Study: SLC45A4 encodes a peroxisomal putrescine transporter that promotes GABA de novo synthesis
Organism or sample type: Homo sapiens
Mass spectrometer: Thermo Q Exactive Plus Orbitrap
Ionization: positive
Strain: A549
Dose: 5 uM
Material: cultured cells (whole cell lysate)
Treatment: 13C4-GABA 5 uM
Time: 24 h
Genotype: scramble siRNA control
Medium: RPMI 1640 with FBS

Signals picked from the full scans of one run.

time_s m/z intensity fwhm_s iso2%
102 720.586 3.2e4 5 -
102 223.173 4.0e4 33 -
102 320.895 3.9e4 20 -
102 80.989 3.1e4 2 -
102 747.569 4.0e4 7 -
102 718.535 3.8e4 6 -
102 286.248 3.1e4 23 -
103 279.919 4.8e4 33 -
103 156.149 3.4e4 12 -
103 763.598 3.3e4 9 -
103 304.299 3.2e4 4 -
103 747.606 3.8e4 6 -
103 445.383 3.5e4 22 -
103 730.536 7.3e4 7 -
103 99.092 5.1e4 35 -
103 769.553 3.9e4 5 -
103 774.598 3.5e4 3 -
104 162.969 4.9e4 31 -
104 809.586 4.6e4 11 -
104 768.586 4.2e4 11 -
104 772.581 3.8e4 4 -
104 258.169 3.3e4 21 -
104 85.076 7.4e4 38 -
104 704.521 6.3e4 6 -
104 780.550 5.0e4 9 -
104 744.551 4.9e4 10 -
104 766.535 3.2e4 4 -
104 806.567 3.6e4 4 -
105 785.586 4.0e4 9 -
105 811.601 3.7e4 8 -
105 151.011 1.0e5 32 -
106 224.009 3.3e4 5 -
107 205.993 7.4e4 96 -
107 239.018 4.0e4 19 -
109 115.123 2.7e5 34 -
109 147.993 3.7e4 22 -
111 341.941 3.3e4 14 -
112 423.944 3.8e4 14 -
112 552.909 1.4e5 11 -
112 578.904 1.4e5 6 -
112 569.936 8.6e4 13 -
112 535.882 6.1e4 9 -
112 619.881 5.4e4 12 -
112 382.968 3.7e4 18 -
112 197.960 4.0e4 22 -
112 288.944 3.3e4 19 -
113 265.955 1.9e5 19 -
113 305.948 4.5e4 17 -
113 120.056 3.3e4 18 -
113 245.971 7.2e4 42 -
113 238.937 4.2e4 22 -
114 211.096 4.7e4 28 -
115 347.958 5.6e4 20 -
115 203.995 1.6e5 102 -
115 101.108 8.1e4 25 -
116 333.152 6.1e4 21 -
116 262.112 4.8e4 32 -
116 111.039 3.1e4 6 -
118 250.177 3.8e4 17 -
119 382.256 3.2e4 8 -
119 301.211 5.3e4 23 -
119 162.907 6.8e4 19 -
120 251.046 5.2e4 20 -
121 125.107 3.6e4 11 -
121 316.125 3.5e4 13 -
121 189.970 5.8e4 16 -
122 240.131 9.1e4 91 -
122 285.188 4.6e4 17 -
122 247.153 4.0e4 15 -
122 216.128 3.5e4 10 -
122 192.944 1.1e5 7 -
122 157.049 8.0e4 22 -
122 203.091 6.5e4 18 -
122 460.268 3.2e4 6 -
122 417.376 3.1e4 9 -
122 371.315 1.1e5 94 -
122 268.930 5.0e4 11 -
122 266.174 4.0e4 18 -
122 165.091 3.9e4 19 -
122 560.191 3.8e4 12 -
122 223.096 3.3e4 20 -
122 374.062 3.1e4 10 -
122 225.109 3.1e4 4 -
122 148.993 3.1e4 4 -
123 284.185 2.7e5 17 -
123 224.979 2.0e5 16 -
123 436.341 1.5e5 16 -
123 344.157 8.8e4 23 -
123 408.285 6.8e4 13 -
123 277.921 5.7e4 4 -
123 247.884 5.2e4 9 -
123 218.153 4.9e4 15 -
123 157.133 4.1e4 22 -
123 268.980 4.1e4 7 -
123 172.169 3.2e4 14 -
123 225.029 2.0e5 12 -
123 247.226 8.7e4 19 -
123 147.080 8.5e4 90 -
123 232.169 6.8e4 17 -
123 292.284 5.5e4 19 -
123 110.060 5.3e4 6 -
123 252.216 5.2e4 6 -
123 214.983 5.2e4 3 -
123 199.169 4.3e4 23 -
123 350.326 3.9e4 13 -
123 257.099 3.9e4 17 -
123 196.118 3.8e4 12 -
123 186.148 3.7e4 12 -
123 200.033 3.5e4 12 -
123 142.976 3.1e4 9 -
124 431.383 3.0e5 12 -
124 332.148 2.8e5 94 -
124 149.059 2.3e5 25 -
124 163.968 2.1e5 35 -
124 117.102 1.7e5 12 -
124 217.107 1.7e5 22 -
124 157.083 1.4e5 5 -
124 113.107 1.3e5 40 -
124 296.242 1.2e5 11 -
124 336.310 1.2e5 15 -
124 165.965 1.1e5 37 -
124 416.373 1.1e5 20 -
124 117.091 1.0e5 13 -
124 124.076 1.0e5 8 -
124 105.034 9.1e4 85 -
124 273.253 8.7e4 11 -
124 167.106 5.8e4 7 -
124 208.154 5.7e4 13 -
124 118.065 5.6e4 19 -
124 158.096 5.2e4 32 -
124 262.164 5.0e4 15 -
124 185.080 4.0e4 18 -
124 227.211 3.6e4 15 -
124 236.185 3.3e4 9 -
124 308.279 2.3e5 21 -
124 207.159 1.6e5 14 -
124 193.002 1.5e5 4 -
124 158.154 1.5e5 14 -
124 315.122 1.4e5 25 -
124 192.138 1.3e5 15 -
124 381.253 1.3e5 17 -
124 102.034 1.1e5 8 -
124 129.102 1.1e5 9 -
124 235.154 1.0e5 16 -
124 165.112 9.8e4 9 -
124 329.243 9.8e4 12 -
124 264.253 9.7e4 23 -
124 338.341 9.1e4 7 -
124 293.195 8.7e4 19 -
124 419.315 8.4e4 102 -
124 208.169 8.3e4 12 -
124 256.154 8.2e4 28 -
124 167.964 7.9e4 28 -
124 207.017 7.8e4 3 -
124 198.185 7.1e4 16 -
124 268.211 6.3e4 14 -
124 213.159 6.1e4 38 -
124 111.039 6.1e4 4 -
124 296.206 6.0e4 12 -
124 249.205 6.0e4 11 -
124 194.997 5.8e4 4 -
124 266.196 5.7e4 10 -
124 324.216 5.6e4 14 -
124 280.175 5.3e4 9 -
124 316.320 5.1e4 7 -
124 280.211 4.9e4 8 -
124 172.097 4.8e4 4 -
124 355.259 4.3e4 4 -
124 282.191 3.8e4 11 -
124 163.133 1.7e5 18 -
124 309.226 1.4e5 15 -
124 310.222 1.4e5 15 -
124 135.101 9.9e4 11 -
124 327.007 9.6e4 31 -
124 101.060 9.4e4 18 -
124 259.153 9.3e4 25 -
124 122.096 8.7e4 8 -
124 191.127 7.9e4 15 -
124 324.274 7.8e4 14 -
124 310.201 7.5e4 12 -
124 368.264 6.9e4 15 -
124 168.102 6.3e4 11 -
124 179.128 6.3e4 6 -
124 324.237 5.8e4 7 -
124 367.237 5.5e4 18 -
124 324.201 5.1e4 11 -
124 142.122 4.7e4 5 -
124 237.169 4.4e4 11 -
124 177.148 4.2e4 12 -
125 274.273 1.2e5 5 -
125 326.253 1.2e5 17 -
125 388.341 9.6e4 34 -
125 252.180 8.4e4 13 -
125 191.164 7.7e4 14 -
125 352.305 7.4e4 14 -
125 182.138 6.2e4 5 -
125 304.247 5.6e4 39 -
125 180.159 5.4e4 9 -
125 278.131 6.6e4 18 -
125 128.107 5.4e4 14 -
